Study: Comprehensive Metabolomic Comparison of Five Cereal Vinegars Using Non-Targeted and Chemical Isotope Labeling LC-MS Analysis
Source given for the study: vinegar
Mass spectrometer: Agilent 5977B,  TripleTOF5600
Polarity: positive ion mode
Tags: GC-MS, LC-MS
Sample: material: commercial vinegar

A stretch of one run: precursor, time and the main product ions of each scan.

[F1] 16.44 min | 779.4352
404.2195 100,
779.4313 89,
307.1609 32,
761.3066 9,
369.1792 8,
461.1079 7,
233.1351 5,
517.2965 5,
210.1185 5

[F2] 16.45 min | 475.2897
291.1696 100,
332.1750 36,
297.1643 28,
70.0664 23,
353.2005 20,
377.2672 16,
259.1100 13,
134.0668 12,
225.1184 12,
362.1898 10,
347.1372 10,
86.0991 10,
263.1339 9,
194.1161 7

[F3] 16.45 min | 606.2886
606.2858 100,
493.2004 26,
535.3055 13,
438.2403 8,
396.1537 8,
350.1524 7,
249.0857 5,
459.2244 5,
362.2021 4,
588.2392 3,
378.1443 3,
571.3052 3,
430.1915 2,
363.1991 2

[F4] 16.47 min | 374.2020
374.2052 100,
233.0810 53,
269.9971 39,
175.0726 37,
189.0902 32,
174.0688 23,
86.0975 21,
231.1490 20,
261.1779 17,
356.1906 16,
284.0596 14,
253.9688 13,
187.1470 13,
160.1324 13

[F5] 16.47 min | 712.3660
337.1506 100,
712.3604 47,
263.1382 46,
450.2365 32,
422.2360 21,
209.0941 13,
181.0934 6,
70.0673 5,
191.0802 5,
547.2803 4

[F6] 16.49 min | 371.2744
267.0011 100,
250.9645 51,
355.0712 38,
73.0477 31,
281.0530 19,
258.1909 17,
248.9886 17,
265.0233 16,
205.0158 6,
257.1859 6,
70.0658 6,
268.9748 6,
178.9665 5,
206.9952 5

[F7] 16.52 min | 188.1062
128.0608 100,
188.1044 62,
144.0795 60,
110.0584 43,
173.0775 27,
154.0576 23,
127.0538 21,
72.9394 19,
131.0761 16,
115.0562 15,
91.0516 13,
84.0788 13,
160.1083 12,
56.9455 10

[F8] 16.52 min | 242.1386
196.1283 100,
140.0709 90,
83.0510 89,
55.0594 79,
154.0882 43,
196.1390 34,
86.0984 32,
136.0729 31,
91.0577 23,
149.0886 21,
56.9479 20,
172.0730 17,
105.0737 13,
67.0560 11

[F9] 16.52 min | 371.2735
266.9975 100,
250.9651 47,
355.0717 36,
73.0481 27,
281.0507 18,
258.1910 17,
248.9899 15,
265.0166 11,
257.1850 8,
178.9617 6,
207.0355 6,
70.0669 6,
129.0558 6,
222.9363 5

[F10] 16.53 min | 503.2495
144.1025 100,
120.0795 55,
291.1667 32,
70.0654 19,
503.2554 14,
213.0809 11,
485.3378 6

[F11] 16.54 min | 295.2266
120.0837 100,
249.0561 31,
277.2097 22,
222.1217 19,
103.0537 18,
193.0635 12,
130.0648 11,
207.0302 9,
77.0425 7,
53.0430 6,
201.0488 6,
71.0499 5,
138.0536 5,
131.0753 5

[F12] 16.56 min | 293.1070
70.0671 100,
293.1087 94,
91.0552 60,
247.1397 47,
149.0224 43,
275.1165 33,
201.0444 28,
81.0376 27,
71.0518 21,
67.0567 16,
206.0989 14,
164.0629 13,
163.1261 13,
137.0953 12

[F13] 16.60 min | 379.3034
333.0884 100,
242.0358 44,
150.9829 35,
307.2640 22,
289.2456 12,
168.9892 11,
95.0814 11,
109.1002 10,
81.0714 8,
266.9523 8,
95.0510 7,
207.0297 7,
333.1183 6,
137.1328 6

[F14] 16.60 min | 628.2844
388.2251 100,
404.1506 62,
291.1723 56,
608.2627 42,
263.1207 13,
386.1439 12,
562.2368 12,
194.1178 11,
187.0461 11,
70.0674 10,
582.2574 9,
608.2897 7,
527.1866 6,
261.1071 6

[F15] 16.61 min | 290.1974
177.1229 100,
272.1990 74,
123.0469 58,
191.1370 52,
244.1243 47,
139.0407 41,
67.0587 33,
69.0673 31,
237.1442 31,
190.8717 28,
77.0411 26,
107.0849 26,
105.0723 26,
141.1291 18

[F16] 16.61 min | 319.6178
139.9792 100,
84.0477 84,
70.0651 83,
120.0802 65,
201.9995 52,
251.0356 51,
207.0241 43,
271.0516 38,
218.1027 34,
72.9401 29,
223.0112 27,
207.0583 26,
86.0941 26,
269.0368 23

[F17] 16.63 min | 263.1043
190.0152 100,
188.0359 99,
136.0090 73,
164.0294 71,
120.0772 68,
189.0725 67,
70.0660 64,
103.0562 63,
186.0200 57,
105.9966 53,
96.9833 51,
84.0460 51,
165.0332 44,
56.9639 39

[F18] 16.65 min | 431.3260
413.1380 100,
395.2993 63,
200.1779 55,
199.1774 54,
86.1001 48,
385.1882 45,
245.1972 33,
413.2370 29,
413.3096 29,
255.1578 28,
169.0689 28,
318.2446 25,
176.0773 23,
256.0987 23

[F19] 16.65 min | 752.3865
752.3785 100,
706.2025 39,
660.2144 28,
734.3376 15,
734.3251 10,
221.1294 10,
695.3525 10,
734.9611 8,
734.2507 8,
706.1776 8,
226.1223 8,
670.2224 8,
660.1852 8,
635.2300 7

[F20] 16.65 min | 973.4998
487.2563 100,
263.1388 59,
629.2830 15,
973.4964 13,
927.3771 10,
606.2812 10,
628.2564 7,
322.1771 7,
961.9178 7,
487.3016 6,
584.3017 6,
956.0853 4,
955.3510 4,
927.3212 4

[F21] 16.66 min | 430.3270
86.0983 100,
199.1799 96,
412.3206 71,
204.1565 60,
386.2114 51,
227.1773 39,
384.1720 37,
299.1274 32,
412.2980 29,
270.0906 15,
162.0589 12,
132.1066 11,
386.2022 9,
310.1013 8

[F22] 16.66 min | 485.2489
277.2169 100,
485.2421 66,
194.1063 56,
323.1259 54,
173.0190 39,
351.1825 38,
251.0826 32,
312.1450 18,
212.1365 15,
109.1059 10,
98.9890 10

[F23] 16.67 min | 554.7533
263.1408 100,
70.0667 15,
481.2178 10,
340.2759 8

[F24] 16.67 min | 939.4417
711.2980 100,
711.2756 69,
467.1696 36,
259.0901 25,
564.2390 21,
217.1369 21,
338.1306 19,
241.0810 19,
607.2779 17,
606.2742 17,
310.1489 14,
683.2909 14,
683.3125 14,
209.0859 13

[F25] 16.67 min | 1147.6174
1147.6199 100,
788.4310 58,
360.1952 48,
354.1759 28,
713.3631 21,
713.3893 15,
1131.1453 10,
713.3227 10,
885.4800 9,
435.2486 9,
1139.2034 8,
488.2383 8,
660.3688 8,
488.2616 7

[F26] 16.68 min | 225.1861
209.0272 100,
192.9975 94,
207.0307 21,
77.0399 10,
211.0135 10,
191.0228 10,
166.9792 9,
180.9702 6,
166.9853 6,
164.9715 6,
162.9458 6,
105.0311 5

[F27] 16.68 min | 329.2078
144.1020 100,
70.0671 43,
158.1166 41,
98.9857 24,
86.0978 17,
283.1160 15,
80.9755 12,
294.2522 10,
91.0528 8,
209.0852 6,
69.0749 5

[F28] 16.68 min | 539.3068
539.3148 100,
426.2147 63,
282.0591 58,
426.2419 58,
313.1342 38,
408.2287 35,
380.2236 34,
521.2335 30,
521.3440 30,
281.0421 29,
250.1263 27,
180.0941 23,
147.0742 21,
493.1867 19

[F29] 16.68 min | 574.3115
360.1949 100,
263.1435 73,
354.1813 63,
322.1741 52,
294.1745 43,
435.2612 28,
70.0679 25,
407.2641 23,
86.0966 21,
521.2328 18,
226.1040 17,
209.0889 17,
415.2172 12,
199.1803 11

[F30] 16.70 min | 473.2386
144.1015 100,
120.0825 29,
70.0686 17,
409.1502 16,
391.1795 12,
215.1024 11,
187.1040 11,
160.1315 10,
230.1057 9,
281.0912 8,
227.0854 7,
93.0671 6,
87.0928 6,
314.1764 5

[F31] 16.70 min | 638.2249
638.2195 100,
414.1172 32,
368.1088 22,
592.2016 17,
271.0483 9,
610.2178 9,
507.1360 9,
610.2366 7,
592.2469 7,
414.0883 5,
620.1783 5,
384.1358 5,
554.1996 5,
509.1623 4

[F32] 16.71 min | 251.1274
55.0585 100,
102.9947 85,
98.9863 50,
163.0739 43,
149.0130 41,
115.0556 36,
98.9743 34,
59.0538 26,
56.9430 25,
159.0913 21

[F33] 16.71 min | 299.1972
144.1013 100,
70.0675 75,
128.1067 29,
283.0498 27,
267.0148 25,
192.9971 17,
250.9788 12,
86.0976 11,
207.0209 11,
265.0244 8,
250.9946 8,
281.0506 6

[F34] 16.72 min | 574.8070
360.1963 100,
263.1353 43,
226.1192 36,
264.1418 34,
294.1859 32,
361.1873 30,
354.1866 25,
70.0669 23,
460.2404 23,
435.2424 22,
385.1795 21,
489.2444 17,
323.1792 14,
86.0968 12

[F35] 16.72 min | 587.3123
587.3201 100,
361.1898 91,
363.1920 88,
362.1873 82,
263.1402 75,
363.2104 47,
229.1579 42,
70.0663 40,
264.1402 38,
569.2859 35,
378.2232 26,
362.2141 25,
230.1557 25,
569.1888 24

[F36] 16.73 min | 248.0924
202.0823 100,
103.0573 42,
165.9131 32,
98.9791 22,
131.0477 17,
77.0405 15,
98.1001 14,
220.0526 12,
156.0777 10,
145.0641 10,
129.0667 6,
127.0528 6

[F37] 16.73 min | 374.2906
269.9966 100,
268.9951 71,
239.1597 49,
358.0626 30,
73.0516 23,
251.9564 19,
251.9855 19,
202.1269 11,
195.1359 11,
251.9699 9,
135.0047 9,
115.0328 8,
283.0435 7,
252.9610 6

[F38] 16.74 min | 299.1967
144.1027 100,
70.0673 54,
128.1086 23,
283.0408 23,
250.9896 20,
86.1000 19,
267.0252 10,
178.9813 8,
194.9743 6,
69.0770 5,
190.9989 4

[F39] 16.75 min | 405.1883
264.1004 100,
263.0989 71,
167.0736 55,
405.1863 52,
145.0480 39,
132.0863 27,
130.0771 26,
187.0753 26,
159.0786 26,
142.0721 24,
160.0869 24,
315.0482 23,
188.0776 19,
70.0631 19

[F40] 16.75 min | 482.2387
167.0695 100,
405.1948 41,
193.0859 21,
355.1523 21,
163.0767 19,
387.1734 14,
181.0847 11,
161.0612 11,
123.0447 7,
295.1393 7,
151.0778 6,
133.0603 6,
355.1682 6,
387.1907 5

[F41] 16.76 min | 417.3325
399.3033 100,
72.0845 79,
265.2282 47,
399.3271 43,
382.3057 42,
167.0577 37,
385.1019 28,
364.2743 27,
364.2905 27,
86.1000 27,
55.0565 24,
318.2634 13,
95.0869 7

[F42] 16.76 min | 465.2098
167.0700 100,
293.0918 84,
163.0726 52,
273.1059 39,
275.1154 36,
193.0835 33,
333.1197 31,
232.0946 21,
355.1699 19,
332.1506 18,
173.0565 18,
117.0730 15,
351.1401 13,
246.1161 11

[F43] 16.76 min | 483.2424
167.0717 100,
356.1587 26,
292.1126 24,
238.1145 21,
195.0906 19,
324.1591 19,
168.0758 18,
163.0777 18,
194.0798 14,
406.2098 14,
295.1330 12,
193.0842 10,
168.0656 9,
168.0808 9

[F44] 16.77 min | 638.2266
638.2221 100,
592.2190 31,
368.0991 15,
414.1091 13,
507.1282 9,
299.0484 7,
271.0565 6,
430.1557 5,
620.1645 4,
176.0165 4,
509.1816 4,
464.0905 4,
412.2192 4,
255.0563 4

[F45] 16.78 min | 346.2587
60.0474 100,
155.1073 70,
275.2052 70,
252.9935 36,
310.2178 30,
98.9862 25,
214.1348 25,
196.1335 24,
160.1341 21,
274.1877 19,
214.0883 16,
214.1440 16,
198.1021 16,
172.1034 15

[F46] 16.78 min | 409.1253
409.1270 100,
391.2688 3,
169.0823 2,
391.2088 2

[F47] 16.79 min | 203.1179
203.1167 100,
135.0899 74,
159.0910 38,
173.1059 24,
160.1001 14,
174.1120 11,
147.0895 11,
53.0406 11,
121.0749 9,
94.0642 9,
175.1223 8,
146.0855 8,
122.0795 7,
158.0910 7

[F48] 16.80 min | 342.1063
209.0707 100,
181.0769 84,
237.0685 36,
154.0628 28,
283.1017 19,
241.0895 17,
197.0825 16,
342.1107 15,
196.1396 12,
227.0801 8,
180.0656 7,
237.0545 6

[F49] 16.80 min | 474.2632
199.1440 100,
171.1518 92,
375.1879 51,
474.2587 50,
72.0836 36,
456.2296 21,
202.1037 14,
375.2098 13,
152.1054 8,
386.1394 6,
249.1128 5

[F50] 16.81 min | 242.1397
196.1312 100,
140.0734 49,
83.0508 45,
55.0579 33,
154.0926 20,
122.0640 16,
72.9381 12,
178.1250 9,
78.0358 6,
115.0599 5,
110.0609 5

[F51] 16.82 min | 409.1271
363.1826 100,
153.0666 97,
170.0563 91,
312.1259 62,
263.1085 57,
119.0849 38,
231.0882 27

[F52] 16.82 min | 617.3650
263.1407 100,
355.2412 58,
617.3676 56,
242.1494 54,
376.2145 44,
376.2374 33,
70.0681 22,
355.2254 21,
208.0988 16,
131.1174 16,
420.1707 15,
375.1878 15,
333.1631 14,
493.1976 12

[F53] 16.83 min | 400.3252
171.0943 100,
86.0992 80,
308.1177 72,
70.0670 68,
382.3177 60,
354.1867 58,
346.2925 57,
310.1261 54,
207.0838 44,
365.2961 39,
72.0837 39,
121.0614 22,
382.2397 20,
51.9409 15

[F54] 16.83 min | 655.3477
229.1529 100,
593.2078 56,
655.3514 41,
300.1346 30,
523.2135 26,
353.1901 22,
217.1411 21,
326.1277 21,
242.1615 13,
217.1255 13,
70.0628 11,
324.0844 10,
637.1685 7,
70.0667 7

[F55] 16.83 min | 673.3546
263.1356 100,
673.3595 30,
229.1483 22,
655.2437 13,
360.2042 10,
584.2975 9,
584.3148 9,
86.0987 9,
72.0827 9,
147.0778 6,
449.1395 6,
298.1374 5

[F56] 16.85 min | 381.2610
381.2601 100,
234.1554 5,
363.2542 4,
363.1762 4,
129.0650 3,
337.1357 3,
169.0494 2,
251.0546 2,
234.1416 2,
86.0934 2,
234.1663 1,
277.1203 1

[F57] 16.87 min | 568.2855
568.2870 100,
360.1969 73,
356.1410 30,
550.2635 23,
453.2037 18,
263.1355 18,
227.1045 15,
476.1864 11,
86.0928 7,
159.1189 6,
70.0688 6,
245.0977 4

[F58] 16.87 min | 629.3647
235.0968 100,
181.0488 87,
611.3293 65,
433.1558 60,
229.1526 55,
388.2193 54,
144.1007 50,
376.2195 48,
584.3301 38,
415.1425 37,
167.0642 30,
70.0668 28,
151.0357 27,
611.2491 26

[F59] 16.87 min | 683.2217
457.1279 100,
458.1456 59,
546.1794 51,
437.2114 46,
593.2352 40,
456.1397 35,
452.1698 35,
417.1580 34,
565.2313 26,
458.1267 24,
290.1045 19

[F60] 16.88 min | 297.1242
281.0507 100,
248.9883 76,
265.0197 66,
187.0876 54,
190.9963 34,
160.0736 29,
207.0318 24,
205.0169 20,
132.0446 13,
255.1087 12,
179.0083 12,
162.9637 11,
132.0860 10,
158.0577 9
